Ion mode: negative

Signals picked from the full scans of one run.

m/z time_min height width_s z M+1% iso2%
312.174 12.94 7.1e0 6 - - -
137.009 12.95 2.7e1 10 - - -
100.934 12.95 2.0e1 7 - - -
160.843 12.96 4.8e1 16 - - -
164.840 12.97 1.7e1 5 - - -
134.887 12.98 4.9e1 6 - - -
102.945 12.98 1.6e1 8 - - -
102.912 12.98 8.1e0 4 - - -
127.873 12.99 1.5e1 22 - - -
140.864 12.99 1.4e1 5 - - -
405.265 13.00 2.7e1 10 - - -
102.952 13.00 9.4e0 5 - - -
206.974 13.00 6.1e0 4 - - -
138.871 13.01 3.1e1 12 - - -
171.838 13.01 7.1e0 8 - - -
199.806 13.01 3.0e1 13 - - -
299.259 13.02 2.2e1 5 - - -
103.916 13.02 6.7e0 5 - - -
486.276 13.04 3.6e1 7 - - -
429.797 13.04 7.1e0 5 - - -
162.839 13.05 4.5e1 13 - - -
188.908 13.05 7.1e0 6 - - -
136.876 13.07 4.7e1 14 - - -
713.195 13.07 7.1e0 4 - - -
195.810 13.08 3.7e1 6 - - -
316.733 13.08 1.5e1 4 - - -
182.860 13.08 1.1e1 8 - - -
178.866 13.09 1.7e1 9 - - -
176.824 13.09 1.5e1 4 - - -
112.986 13.09 8.5e0 4 - - -
100.929 13.11 3.6e1 5 - - -
159.865 13.12 9.1e0 6 - - -
117.929 13.13 2.2e1 7 - - -
184.858 13.13 1.2e1 5 - - -
481.335 13.13 1.0e1 3 - - -
697.499 13.13 7.5e0 7 - - -
162.843 13.15 2.7e1 6 - - -
518.968 13.15 1.4e1 5 - - -
160.841 13.16 3.6e1 6 - - -
486.287 13.17 3.4e1 14 - - -
405.271 13.18 3.1e1 11 - - -
114.940 13.18 1.6e1 9 - - -
713.185 13.18 7.1e0 2 - - -
113.925 13.18 6.2e0 9 - - -
129.874 13.18 6.1e0 4 - - -
311.173 13.18 2.0e1 4 - - -
137.011 13.19 3.4e1 13 - - -
114.935 13.19 8.4e0 4 - - -
164.841 13.20 1.4e1 5 - - -
102.944 13.20 1.4e1 5 - - -
112.986 13.20 1.1e1 8 - - -
406.267 13.20 8.1e0 3 - - -
128.929 13.21 9.1e0 3 - - -
197.811 13.22 4.6e1 12 - - -
887.696 13.22 1.6e1 4 - - -
498.910 13.22 7.1e0 6 - - -
162.838 13.23 3.1e1 4 - - -
164.835 13.25 1.4e1 6 - - -
182.857 13.25 1.3e1 5 - - -
901.690 13.26 2.0e1 4 - - -
140.866 13.26 8.8e0 4 - - -
126.887 13.26 6.8e0 8 - - -
134.889 13.27 5.0e1 4 1 14 -
485.283 13.28 6.5e1 12 - - -
293.177 13.28 1.4e1 5 - - -
118.899 13.28 7.1e0 6 - - -
160.844 13.29 3.6e1 13 - - -
195.811 13.29 2.9e1 5 - - -
312.730 13.29 9.1e0 3 - - -
174.827 13.30 4.9e1 5 - - -
199.808 13.30 1.9e1 6 - - -
249.144 13.30 8.1e0 2 - - -
183.013 13.31 1.1e1 7 - - -
138.871 13.32 4.3e1 8 - - -
118.934 13.32 9.8e0 6 - - -
309.163 13.32 7.1e0 4 - - -
112.982 13.32 7.1e0 3 - - -
114.936 13.33 1.7e1 6 - - -
451.325 13.33 8.1e0 5 - - -
164.841 13.34 9.1e0 3 - - -
163.868 13.35 1.2e1 6 - - -
293.188 13.35 1.1e1 6 - - -
311.168 13.37 1.7e1 4 - - -
127.867 13.38 9.1e0 4 - - -
113.936 13.38 6.1e0 2 - - -
197.807 13.39 4.6e1 5 - - -
112.986 13.39 1.0e1 5 - - -
339.205 13.39 9.1e0 6 - - -
118.904 13.39 8.1e0 6 - - -
127.911 13.39 7.1e0 4 - - -
128.929 13.40 9.3e0 5 - - -
102.909 13.40 6.1e0 9 - - -
101.931 13.41 7.0e0 6 - - -
117.927 13.42 2.0e1 10 - - -
195.812 13.43 3.2e1 9 - - -
159.868 13.43 1.2e1 7 - - -
206.829 13.43 1.1e1 4 - - -
173.830 13.43 7.8e0 7 - - -
486.292 13.44 1.9e1 4 - - -
381.275 13.44 6.1e0 3 - - -
140.864 13.45 1.6e1 4 - - -
320.735 13.45 7.1e0 5 - - -
263.167 13.45 5.3e1 12 - - -
162.841 13.45 3.9e1 37 - - -
178.866 13.45 1.8e1 4 - - -
888.698 13.45 1.5e1 5 - - -
182.861 13.45 1.4e1 5 - - -
160.845 13.46 2.9e1 4 - - -
485.288 13.47 5.9e1 5 - - -
118.894 13.47 8.1e0 4 - - -
141.869 13.48 8.1e0 8 - - -
117.926 13.50 2.2e1 5 - - -
199.846 13.50 1.4e1 5 - - -
161.868 13.50 1.3e1 4 - - -
406.268 13.50 7.1e0 4 - - -
137.010 13.50 2.4e1 10 - - -
102.949 13.50 2.0e1 5 - - -
451.327 13.50 1.3e1 5 - - -
113.925 13.50 9.1e0 4 - - -
161.873 13.51 1.4e1 5 - - -
127.872 13.51 1.3e1 7 - - -
125.876 13.52 1.9e1 2 - - -
114.936 13.52 1.8e1 2 - - -
326.763 13.52 9.1e0 5 - - -
684.514 13.52 7.1e0 5 - - -
136.875 13.53 5.5e1 22 - - -
669.489 13.53 1.2e1 4 - - -
199.807 13.54 1.6e1 3 - - -
171.832 13.54 1.1e1 5 - - -
102.917 13.55 1.4e1 3 - - -
339.192 13.55 1.2e1 5 - - -
138.874 13.56 2.9e1 5 - - -
104.909 13.56 1.1e1 4 - - -
887.695 13.58 2.3e1 7 - - -
208.822 13.59 1.7e1 4 - - -
153.873 13.59 9.6e0 3 - - -
888.683 13.60 1.8e1 3 - - -
137.873 13.60 7.1e0 3 - - -
405.264 13.61 4.8e1 18 - - -
199.806 13.61 1.9e1 5 - - -
200.856 13.61 1.0e1 7 - - -
183.012 13.61 9.1e0 6 - - -
263.165 13.61 3.3e1 13 - - -
138.869 13.61 2.7e1 9 - - -
136.871 13.62 4.3e1 10 - - -
299.261 13.62 1.0e1 5 - - -
486.295 13.63 1.6e1 7 - - -
195.818 13.65 3.1e1 5 - - -
182.861 13.65 1.6e1 4 - - -
197.809 13.66 3.3e1 4 - - -
138.873 13.66 3.2e1 4 - - -
162.844 13.66 2.6e1 3 - - -
103.919 13.66 7.1e0 3 - - -
161.871 13.67 1.5e1 6 - - -
159.874 13.67 1.2e1 4 - - -
136.876 13.68 5.8e1 4 - - -
174.830 13.68 5.6e1 60 - - -
901.689 13.68 3.3e1 6 - - -
316.723 13.69 1.8e1 5 - - -
277.144 13.69 1.0e1 4 - - -
117.928 13.70 2.5e1 13 - - -
902.703 13.71 2.9e1 3 - - -
125.928 13.71 9.1e0 4 - - -
136.874 13.72 5.2e1 11 - - -
160.846 13.72 2.8e1 9 - - -
102.935 13.72 1.2e1 7 - - -
173.835 13.72 8.1e0 3 - - -
180.862 13.72 2.2e1 4 - - -
112.981 13.73 1.6e1 3 - - -
903.688 13.74 1.4e1 6 - - -
127.871 13.75 1.1e1 7 - - -
210.825 13.76 9.1e0 4 - - -
112.985 13.77 1.1e1 8 - - -
318.724 13.78 1.3e1 7 - - -
270.862 13.78 7.1e0 4 - - -
197.810 13.78 3.3e1 8 - - -
160.841 13.78 2.9e1 6 - - -
184.860 13.81 1.0e1 6 - - -
137.010 13.82 2.0e1 8 - - -
199.806 13.82 1.6e1 6 - - -
324.763 13.82 1.6e1 6 - - -
485.282 13.83 4.8e1 31 - - -
171.835 13.83 9.1e0 4 - - -
293.178 13.83 1.5e1 5 - - -
208.822 13.83 1.2e1 6 - - -
134.885 13.84 5.7e1 5 - - -
889.707 13.86 1.3e1 9 - - -
114.938 13.86 1.2e1 4 - - -
325.189 13.87 2.6e1 5 - - -
176.830 13.87 1.8e1 8 - - -
117.925 13.88 2.2e1 7 - - -
176.824 13.88 2.0e1 5 - - -
451.324 13.88 1.5e1 4 - - -
137.883 13.88 8.1e0 4 - - -
902.706 13.89 2.8e1 3 - - -
117.930 13.89 2.7e1 8 - - -
178.860 13.89 1.5e1 5 - - -
138.869 13.89 3.5e1 6 - - -
486.290 13.91 1.9e1 4 - - -
125.872 13.91 8.3e0 3 - - -
888.697 13.92 2.9e1 9 - - -
180.862 13.92 2.4e1 5 - - -
140.869 13.92 1.5e1 5 - - -
263.162 13.93 3.2e1 5 - - -
888.684 13.93 2.9e1 4 - - -
903.705 13.93 2.4e1 5 - - -
125.933 13.94 1.3e1 4 - - -
113.924 13.94 9.2e0 8 - - -
451.323 13.95 1.6e1 2 - - -
328.752 13.95 1.0e1 5 - - -
197.807 13.96 3.4e1 7 - - -
160.845 13.96 1.8e1 4 - - -
134.884 13.97 5.8e1 6 - - -
325.187 13.98 3.1e1 8 - - -
127.872 13.98 8.1e0 4 - - -
216.813 13.99 6.5e0 5 - - -
902.695 14.00 4.3e1 7 - - -
125.878 14.00 9.6e0 6 - - -
178.862 14.00 1.6e1 6 - - -
164.840 14.00 1.2e1 5 - - -
137.008 14.01 2.1e1 8 - - -
174.831 14.02 5.9e1 35 - - -
160.840 14.02 2.3e1 5 - - -
293.186 14.02 1.8e1 7 - - -
135.899 14.03 8.1e0 5 - - -
697.482 14.04 1.5e1 4 - - -
293.182 14.05 1.9e1 4 - - -
263.168 14.05 3.6e1 8 - - -
197.809 14.05 2.1e1 7 - - -
127.872 14.05 9.1e0 3 - - -
117.928 14.07 3.1e1 11 - - -
164.834 14.07 7.4e0 8 - - -
889.701 14.08 1.5e1 5 - - -
184.863 14.08 1.3e1 4 - - -
714.504 14.10 1.0e1 2 - - -
138.873 14.11 2.9e1 4 - - -
915.668 14.11 1.2e1 7 - - -
138.869 14.12 3.0e1 8 - - -
102.913 14.13 1.1e1 4 - - -
155.871 14.13 6.1e0 4 - - -
112.984 14.14 1.6e1 11 - - -
110.941 14.14 8.5e0 7 - - -
136.875 14.15 4.8e1 20 - - -
180.861 14.15 2.7e1 9 - - -
182.863 14.15 1.8e1 3 - - -
127.873 14.15 1.3e1 4 - - -
406.276 14.16 2.7e1 9 - - -
293.186 14.16 1.6e1 3 - - -
314.732 14.16 1.5e1 3 - - -
137.010 14.17 1.8e1 7 - - -
437.321 14.17 8.2e0 4 - - -
318.725 14.18 2.3e1 5 - - -
117.929 14.20 2.9e1 4 - - -
159.868 14.20 1.3e1 6 - - -
263.161 14.21 2.7e1 3 - - -
915.693 14.21 1.2e1 4 - - -
713.187 14.22 1.3e1 7 - - -
681.563 14.22 6.1e0 6 - - -
887.692 14.22 5.7e1 22 - - -
326.763 14.22 1.4e1 3 - - -
465.334 14.23 2.2e1 10 - - -
137.006 14.23 1.6e1 6 - - -
125.927 14.23 1.2e1 9 - - -
572.422 14.23 9.1e0 7 - - -
120.897 14.23 7.1e0 8 - - -
178.864 14.26 2.7e1 10 - - -
183.004 14.26 7.1e0 5 - - -
349.223 14.26 6.1e0 6 - - -
265.145 14.27 8.1e0 5 - - -
349.260 14.27 6.1e0 5 - - -
136.873 14.28 5.3e1 5 - - -
411.256 14.28 3.0e1 9 - - -
117.927 14.28 2.8e1 4 - - -
182.864 14.28 2.7e1 4 - - -
467.307 14.28 1.4e1 4 - - -
698.517 14.28 1.2e1 4 - - -
173.834 14.28 8.3e0 5 - - -
606.264 14.29 2.3e1 3 - - -
162.838 14.29 1.8e1 6 - - -
114.933 14.30 1.8e1 6 - - -
492.105 14.30 1.0e1 6 - - -
174.828 14.31 5.4e1 18 - - -
176.827 14.31 1.8e1 12 - - -
102.912 14.31 1.0e1 3 - - -
102.949 14.31 1.0e1 3 - - -
129.870 14.31 8.7e0 5 - - -
406.273 14.32 2.9e1 4 - - -
903.680 14.34 2.4e1 4 - - -
199.851 14.34 2.2e1 9 - - -
182.858 14.34 2.0e1 5 - - -
407.270 14.34 1.2e1 7 - - -
210.819 14.34 9.1e0 3 - - -
479.316 14.34 8.1e0 4 - - -
353.204 14.35 1.7e1 2 - - -
114.937 14.37 1.3e1 4 - - -
606.274 14.38 2.6e1 5 - - -
101.930 14.38 1.3e1 6 - - -
326.184 14.38 1.1e1 4 - - -
711.506 14.38 1.9e1 7 - - -
263.165 14.39 3.8e1 14 - - -
889.692 14.39 1.6e1 5 - - -
192.834 14.39 6.1e0 4 - - -
162.841 14.41 2.0e1 6 - - -
916.712 14.42 1.4e1 10 - - -
495.352 14.42 1.0e1 6 - - -
128.927 14.42 7.1e0 4 - - -
637.119 14.42 6.2e0 3 - - -
887.683 14.43 6.2e1 5 - - -
492.094 14.43 1.3e1 6 - - -
100.933 14.44 6.1e1 6 - - -
485.289 14.44 4.8e1 6 - - -
208.826 14.44 1.4e1 5 - - -
163.865 14.44 1.2e1 5 - - -
216.853 14.44 1.2e1 4 - - -
125.930 14.44 8.1e0 6 - - -
483.332 14.44 6.1e0 4 - - -
451.323 14.45 2.3e1 3 - - -
684.504 14.45 1.9e1 4 - - -
421.230 14.45 1.4e1 9 - - -
129.874 14.45 6.1e0 3 - - -
697.487 14.46 1.6e1 2 - - -
136.876 14.47 6.3e1 9 - - -
293.176 14.47 2.7e1 5 - - -
104.910 14.47 8.0e0 2 - - -
691.569 14.47 7.1e0 4 - - -
182.862 14.48 2.5e1 8 - - -
467.320 14.49 1.8e1 5 - - -
125.901 14.49 8.2e0 3 - - -
117.927 14.50 3.3e1 26 - - -
135.902 14.50 8.0e0 5 - - -
711.501 14.51 2.1e1 4 - - -
163.865 14.51 1.4e1 6 - - -
137.012 14.51 1.3e1 4 - - -
180.868 14.52 2.6e1 3 - - -
118.927 14.52 1.2e1 6 - - -
174.830 14.53 5.6e1 7 - - -
325.187 14.54 4.6e1 21 - - -
180.861 14.54 2.8e1 3 - - -
889.692 14.54 2.1e1 7 - - -
160.842 14.54 1.8e1 8 - - -
210.825 14.56 1.2e1 3 - - -
134.884 14.57 6.1e1 5 - - -
406.273 14.57 3.4e1 6 - - -
699.510 14.57 1.6e1 3 - - -
112.987 14.57 1.4e1 10 - - -
322.760 14.57 1.1e1 5 - - -
216.816 14.57 1.0e1 4 - - -
510.954 14.57 7.1e0 6 - - -
263.162 14.58 4.3e1 9 - - -
312.742 14.58 1.0e1 5 - - -
656.423 14.59 5.6e1 5 - - -
176.831 14.59 2.0e1 7 - - -
140.873 14.59 1.4e1 4 - - -
118.898 14.59 9.1e0 4 - - -
903.695 14.60 4.2e1 8 - - -
465.335 14.60 2.5e1 4 - - -
137.006 14.60 1.9e1 2 - - -
162.842 14.60 1.2e1 6 - - -
136.877 14.60 4.8e1 7 - - -
180.864 14.60 2.7e1 9 - - -
915.684 14.60 1.8e1 5 - - -
443.306 14.60 1.4e1 6 - - -
349.246 14.60 1.1e1 5 - - -
125.873 14.60 9.5e0 4 - - -
134.873 14.61 3.3e1 4 - - -
691.393 14.61 1.4e1 9 - - -
102.912 14.61 1.1e1 11 - - -
178.869 14.62 2.5e1 14 - - -
137.010 14.62 1.4e1 7 - - -
114.940 14.62 1.4e1 4 - - -
293.178 14.64 3.3e1 7 - - -
161.869 14.64 2.1e1 6 - - -
160.843 14.64 1.9e1 16 - - -
486.291 14.65 2.2e1 6 - - -
195.807 14.65 1.3e1 4 - - -
321.223 14.65 1.1e1 6 - - -
164.841 14.65 8.1e0 4 - - -
101.935 14.66 1.9e1 5 - - -
199.853 14.67 2.9e1 9 - - -
199.848 14.68 2.3e1 5 - - -
479.356 14.68 1.4e1 3 - - -
326.203 14.68 1.3e1 4 - - -
669.488 14.69 2.2e1 8 - - -
681.286 14.70 2.1e1 4 - - -
885.665 14.70 1.1e1 8 - - -
293.173 14.71 3.4e1 5 - - -
125.927 14.71 1.5e1 12 - - -
572.422 14.71 1.4e1 4 - - -
349.250 14.71 1.3e1 4 - - -
128.930 14.71 6.1e0 4 - - -
136.871 14.72 3.0e1 9 - - -
112.981 14.72 1.6e1 5 - - -
159.874 14.72 1.5e1 8 - - -
437.337 14.72 1.5e1 6 - - -
451.322 14.73 3.2e1 10 - - -
324.748 14.73 1.3e1 3 - - -
162.840 14.74 1.9e1 10 - - -
138.872 14.75 3.5e1 28 - - -
698.482 14.75 1.6e1 3 - - -
670.471 14.75 1.3e1 3 - - -
